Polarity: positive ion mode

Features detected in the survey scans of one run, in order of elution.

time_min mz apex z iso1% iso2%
11.16 334.249 3.1e1 - - -
11.17 635.192 3.1e1 - - -
11.17 139.993 2.5e1 - - -
11.18 112.518 1.3e1 - - -
11.18 117.960 1.0e1 - - -
11.19 632.202 2.1e1 - - -
11.19 601.268 1.3e1 - - -
11.19 544.259 8.1e0 - - -
11.19 159.966 8.1e0 - - -
11.20 337.283 4.0e1 - - -
11.20 596.310 1.7e1 1 53 -
11.20 201.014 1.3e1 - - -
11.20 261.223 3.4e1 - - -
11.20 633.196 2.5e1 - - -
11.20 143.958 1.4e1 - - -
11.20 113.016 1.2e1 - - -
11.21 499.327 1.3e1 - - -
11.21 102.092 1.0e1 - - -
11.22 115.966 2.3e1 - - -
11.24 569.234 1.5e1 - - -
11.24 533.353 1.3e1 - - -
11.25 497.308 5.4e1 - - -
11.26 532.342 3.6e1 - - -
11.26 568.235 2.3e1 - - -
11.26 110.019 2.8e1 - - -
11.26 701.372 1.8e1 - - -
11.26 562.265 1.2e1 - - -
11.27 112.520 1.6e1 - - -
11.27 619.245 1.2e1 - - -
11.28 470.229 2.0e1 - - -
11.28 559.181 1.6e1 - - -
11.28 100.014 1.0e1 - - -
11.29 527.237 2.5e1 1 44 -
11.29 558.161 2.4e1 - - -
11.30 337.273 4.5e1 - - -
11.30 261.220 3.5e1 - - -
11.30 489.268 3.1e1 - - -
11.31 141.960 5.4e1 - - -
11.31 334.250 3.7e1 - - -
11.31 143.962 2.0e1 - - -
